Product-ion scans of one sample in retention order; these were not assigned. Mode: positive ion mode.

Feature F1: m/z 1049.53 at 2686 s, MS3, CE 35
805.5515 100
902.5798 87
717.4145 52
658.3243 39
1031.7318 16
774.4620 16
570.3683 11
1013.5095 11
579.2798 10
473.1805 10

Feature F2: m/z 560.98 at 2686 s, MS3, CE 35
477.0469 100
525.4490 99
551.8348 34
316.0786 27
480.4294 27
333.4097 9
478.8360 9
244.9333 9
542.3506 9
403.5343 7

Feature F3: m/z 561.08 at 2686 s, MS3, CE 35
476.8998 100
316.2723 14
480.3437 13
525.0867 12
525.8574 10
333.1871 8
403.4901 6
543.2588 5
186.1706 4
245.0572 4

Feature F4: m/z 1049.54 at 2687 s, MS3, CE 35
805.4963 100
902.4910 78
717.4886 48
658.2365 32
774.5081 26
1013.5092 14
473.3406 12
570.2419 11
445.3824 10
952.7365 8

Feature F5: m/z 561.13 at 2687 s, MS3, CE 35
476.9610 100
525.6547 72
480.2910 35
477.8658 33
468.5353 23
316.1367 20
317.6471 14
333.2815 13
552.0466 12
526.3592 9

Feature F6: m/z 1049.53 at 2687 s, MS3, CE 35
805.5992 100
902.5289 99
658.3632 49
717.3933 45
480.4395 22
570.4964 22
1031.5059 19
473.2781 17
326.2562 14
445.3596 14

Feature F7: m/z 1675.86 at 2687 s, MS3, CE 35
1658.9506 100
1647.8300 79
1658.1322 79
1640.9596 26
1223.7300 17
1512.5577 13
1630.7927 13
1563.1947 12
1562.5468 12
1629.6545 10

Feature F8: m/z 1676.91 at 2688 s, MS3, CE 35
1658.8217 100
1657.8627 41
1659.7789 36
1648.0043 31
1648.9753 13
1630.9674 12
1631.8496 11
1562.8541 10
1060.6592 10
1640.8020 9

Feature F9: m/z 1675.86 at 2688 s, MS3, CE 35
1658.9503 100
1657.9471 41
1647.9425 40
1641.0220 14
1060.5929 9
1431.8591 8
1630.9055 8
1361.7932 7
1639.9489 6
1414.8677 6

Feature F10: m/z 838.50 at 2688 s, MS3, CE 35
772.7404 100
820.9929 98
781.8791 82
756.9683 78
626.4774 77
824.5214 67
748.5820 61
603.1207 59
700.2503 54
570.0432 51

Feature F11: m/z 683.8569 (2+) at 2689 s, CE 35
1049.5571 100
560.9844 83
1120.5952 49
1050.6414 23
525.5256 22
887.4955 15
1121.6285 14
318.2463 12
247.0503 12
1034.4863 12

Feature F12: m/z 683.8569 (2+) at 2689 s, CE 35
561.1140 100
1049.5458 91
1120.6143 56
1050.6086 42
525.5211 34
1121.5863 28
247.0319 19
318.1566 19
805.4791 15
562.3038 12

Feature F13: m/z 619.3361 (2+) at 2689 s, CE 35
920.5322 100
496.3912 66
991.5479 56
318.1332 18
247.0382 18
460.7924 16
921.5742 10
219.1125 6
676.4842 5
992.6509 4

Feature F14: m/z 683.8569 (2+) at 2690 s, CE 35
561.1286 100
1049.5695 84
1050.5056 59
1120.5764 40
1121.5756 36
525.6264 32
1051.5679 22
562.1193 21
318.0980 19
246.9738 18

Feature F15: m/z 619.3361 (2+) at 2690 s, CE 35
920.5206 100
496.5127 78
991.5381 45
921.5137 39
992.5800 21
318.2179 20
247.0871 20
460.9111 9
219.0490 8
676.3483 7

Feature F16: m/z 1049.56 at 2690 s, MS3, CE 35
902.4294 100
805.5393 94
717.3951 44
658.5387 30
774.4538 23
480.3149 17
1013.3728 14
570.3519 13
473.4396 10
1031.4385 10

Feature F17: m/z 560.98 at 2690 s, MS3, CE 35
476.8307 100
552.1219 20
525.5010 15
480.4707 15
403.3518 10
467.9570 9
316.2004 7
473.2673 6
542.6981 5
477.8157 5

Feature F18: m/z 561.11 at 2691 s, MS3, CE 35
477.0912 100
552.5438 45
525.7053 36
480.5200 24
496.8679 18
333.1257 16
245.0998 16
316.3769 15
403.4272 14
481.5711 13

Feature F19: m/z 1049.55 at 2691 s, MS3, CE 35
805.4349 100
902.5634 94
717.3957 27
657.9916 22
774.3881 20
570.2980 18
579.3851 17
1013.5657 14
1031.4707 14
689.4899 9

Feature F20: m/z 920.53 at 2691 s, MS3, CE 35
676.4234 100
717.4245 36
902.6108 33
774.4341 31
570.3466 21
658.1348 18
471.2596 16
792.3005 16
450.2888 11
699.5023 9

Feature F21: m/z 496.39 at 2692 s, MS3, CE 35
412.4025 100
460.9095 72
316.2310 22
461.9035 9
298.5482 4
338.8885 3
168.7463 3
450.5720 2

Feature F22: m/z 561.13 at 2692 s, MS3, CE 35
477.0005 100
525.3836 18
480.3345 14
526.2120 9
403.6116 8
468.7610 8
316.1453 7
477.9246 7
552.2259 7
542.7039 7

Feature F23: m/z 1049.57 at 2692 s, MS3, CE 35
805.5536 100
902.5034 83
717.3960 44
658.4847 30
774.4565 18
1031.6685 15
570.3009 14
453.1064 11
689.3187 10
756.4970 9

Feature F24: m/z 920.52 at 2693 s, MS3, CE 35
676.5485 100
902.5237 66
717.4662 38
774.4356 27
570.3729 24
658.4855 20
792.5685 19
450.2565 18
471.4848 12
689.3454 11

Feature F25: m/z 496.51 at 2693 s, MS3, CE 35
412.5086 100
461.0555 66
316.1476 21
339.2299 9
461.9554 7
351.3431 7
450.3498 6
246.1892 5
245.0585 5
168.8320 4

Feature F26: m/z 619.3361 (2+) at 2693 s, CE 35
920.5079 100
496.4180 75
991.5789 56
247.0160 21
318.1542 20
460.9249 13
921.5272 12
219.1606 8
676.5179 7
992.6783 6

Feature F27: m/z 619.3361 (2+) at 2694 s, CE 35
920.5249 100
496.5037 85
991.5472 48
921.5483 41
247.0520 22
318.1057 22
992.5720 21
461.0501 18
676.5176 10
219.1548 8

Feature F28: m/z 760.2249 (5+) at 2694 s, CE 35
727.4370 100
1943.5602 76
766.7044 70
1021.8303 63
909.0391 61
965.2908 58
998.3408 54
748.8618 39
724.1298 39
827.6442 38

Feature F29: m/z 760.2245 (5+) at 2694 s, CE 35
727.3491 100
766.6369 51
908.9809 49
965.2190 46
827.6942 40
998.1801 40
1021.8795 32
1955.8107 30
916.1392 29
748.9760 26

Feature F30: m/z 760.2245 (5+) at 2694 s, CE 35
727.4352 100
1022.0073 77
965.3034 71
909.1422 63
998.3347 56
748.8613 53
724.1575 52
766.7346 48
1953.0350 42
916.0679 30

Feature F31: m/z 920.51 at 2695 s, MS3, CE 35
676.4801 100
902.5052 49
717.4413 41
570.2881 22
792.3997 19
774.5080 17
450.3655 15
823.4863 13
326.1674 12
689.4946 10

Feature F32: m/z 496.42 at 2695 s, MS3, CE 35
412.3733 100
461.0295 33
316.1378 13
338.9220 12
168.9677 5
245.2744 4
466.0351 3
450.6012 3
487.9592 2

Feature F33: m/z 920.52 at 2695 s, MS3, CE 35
676.5048 100
717.3076 56
902.3596 53
792.5097 25
570.2241 24
658.4265 21
326.2383 14
689.3837 13
548.2118 12
774.5192 11

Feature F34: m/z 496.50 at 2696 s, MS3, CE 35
412.4446 100
461.0088 86
316.1506 24
351.1545 9
338.5836 9
168.9283 4
413.5044 4
245.2392 4
339.3403 2
288.2668 2

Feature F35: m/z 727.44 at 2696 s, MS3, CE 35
650.6163 100
707.5197 88
471.3943 60
582.9598 54
620.4017 44
687.2872 34
641.3086 29
704.2900 29
444.2633 22
702.2503 20

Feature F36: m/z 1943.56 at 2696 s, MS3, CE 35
1897.8701 100
1938.9299 81
1914.2659 37
1798.3250 21
1930.9929 17
1894.2327 16
1936.0110 14
1929.2542 12
1919.2068 11
1718.8022 10

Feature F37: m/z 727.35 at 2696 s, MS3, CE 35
542.1738 100
549.7741 80
650.7779 80
712.8200 53
570.2857 52
641.6919 51
708.1340 42
712.0925 40
326.4189 27
245.1740 24

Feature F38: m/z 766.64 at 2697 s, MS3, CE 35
716.9040 100
748.8278 89
741.7654 46
724.1926 41
744.6424 41
738.4708 18
759.7930 16
722.8093 12
550.5239 11
436.4051 10

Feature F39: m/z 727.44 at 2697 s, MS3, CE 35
687.4848 100
471.4700 66
641.5880 45
680.2936 35
326.2841 31
570.2454 28
711.4172 27
629.4615 21
658.8001 19
542.0879 16

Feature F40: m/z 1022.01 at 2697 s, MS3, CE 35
1010.3083 100
1006.9489 66
984.4701 57
988.7521 42
890.9377 42
978.3192 39
922.6190 32
962.0049 31
1001.5238 28
993.4153 26

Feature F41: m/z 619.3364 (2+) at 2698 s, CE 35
920.5544 100
496.3837 64
991.5843 50
318.1500 20
247.0667 17
460.8793 14
921.6684 9
676.4840 7
219.1687 7
992.5286 4

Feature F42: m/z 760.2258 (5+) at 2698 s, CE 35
727.3902 100
1021.8953 75
1981.5599 74
748.8929 68
998.3201 67
724.1293 67
965.1645 62
766.6984 60
909.0342 60
827.6347 50

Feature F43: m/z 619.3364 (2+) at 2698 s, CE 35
920.5168 100
496.5037 98
991.5566 52
921.5504 51
318.0621 25
992.5750 25
246.9626 23
460.9829 15
219.1081 11
676.4883 8

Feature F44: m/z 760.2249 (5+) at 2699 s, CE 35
727.3581 100
1969.8503 60
1922.6730 56
1021.8493 53
998.1943 51
1976.3093 47
1999.2400 46
908.9725 39
1984.4796 38
965.1005 38

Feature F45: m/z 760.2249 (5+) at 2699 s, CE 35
727.5084 100
1021.9792 74
748.9249 65
965.2969 58
724.1377 58
909.0668 55
998.3560 53
766.7073 46
916.2374 36
827.7618 34

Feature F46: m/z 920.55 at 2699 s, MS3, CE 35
676.5089 100
717.4293 55
902.4714 45
570.2775 28
792.4185 19
774.4721 16
326.1555 14
689.4339 10
473.2091 10
548.3931 9

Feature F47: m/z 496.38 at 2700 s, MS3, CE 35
412.2755 100
460.8605 66
316.1594 21
338.8488 6
450.5812 6
169.0925 5
247.0989 4
317.1058 3
478.4261 3
412.8882 3

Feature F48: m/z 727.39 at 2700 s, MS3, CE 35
707.6675 100
682.4304 29
712.8887 28
471.4128 22
542.5218 21
326.2012 15
620.8307 15
245.2802 11
687.1492 10
681.7825 10

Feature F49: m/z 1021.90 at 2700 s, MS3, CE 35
1010.3707 100
1006.8367 63
969.0109 30
889.4487 27
903.8523 21
833.4293 20
1009.5652 19
720.2277 17
959.6409 15
945.9510 15

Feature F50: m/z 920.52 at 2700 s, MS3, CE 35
676.4123 100
717.4517 39
902.5497 34
570.3306 22
774.3625 14
792.5035 11
471.2634 10
689.5152 10
450.3814 9
326.2285 9

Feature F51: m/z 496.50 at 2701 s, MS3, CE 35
412.4270 100
460.9957 54
316.1942 15
168.8461 9
338.7836 8
245.1385 7
317.2221 4
351.0625 3
333.2941 2

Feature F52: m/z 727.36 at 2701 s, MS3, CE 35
707.5673 100
583.2303 28
687.0574 24
650.6177 19
651.5054 18
542.3690 12
641.4449 11
571.5146 9
471.6514 8
713.0338 6

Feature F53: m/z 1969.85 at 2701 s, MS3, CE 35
1966.8142 100
1963.1968 39
1931.2136 36
1938.4475 34
1880.6377 34
1962.1169 32
1909.2913 26
1882.2673 24
1952.4956 22
1928.4480 20

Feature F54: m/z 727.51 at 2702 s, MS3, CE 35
707.7088 100
650.5622 32
687.4617 25
542.2711 19
471.2473 15
656.8225 12
641.4693 11
570.2001 8
613.5603 6
647.3432 5

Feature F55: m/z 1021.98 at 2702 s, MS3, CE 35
1010.2928 100
1001.8395 91
1007.0641 66
1005.0554 57
903.9854 49
972.7439 36
968.0120 29
957.3420 28
954.2137 23
567.4612 22

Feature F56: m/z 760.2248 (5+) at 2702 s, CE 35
727.4495 100
965.2670 59
724.1045 55
998.3694 47
1021.9814 46
766.6636 45
909.0796 44
748.9900 43
827.6340 38
916.2503 27

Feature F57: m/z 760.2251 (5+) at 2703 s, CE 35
727.2828 100
1980.6781 62
724.0998 48
965.0875 43
1022.0515 42
1993.5808 31
766.6823 27
1965.2252 25
1985.9655 22
1956.7382 22

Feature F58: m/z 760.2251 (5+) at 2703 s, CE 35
727.4252 100
1021.9990 72
965.2820 72
998.3406 70
748.9275 68
909.1016 62
724.1074 55
827.7253 46
766.7612 46
916.1640 36

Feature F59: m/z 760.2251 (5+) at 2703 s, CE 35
727.5493 100
1022.0154 75
749.0417 70
998.3426 63
909.2615 62
965.3807 58
724.1381 55
766.7258 44
827.6512 36
735.4053 25

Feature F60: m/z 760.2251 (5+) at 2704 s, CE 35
1992.0807 100
1971.3186 46
1936.7489 44
1934.2366 43
1982.6090 40
1977.4696 40
1952.6078 39
1969.2592 28
1988.4940 23
1953.6848 21

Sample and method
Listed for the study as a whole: food metagenome, blank sample
Instrument: LTQ-FT (Thermo Fisher Scientific)
This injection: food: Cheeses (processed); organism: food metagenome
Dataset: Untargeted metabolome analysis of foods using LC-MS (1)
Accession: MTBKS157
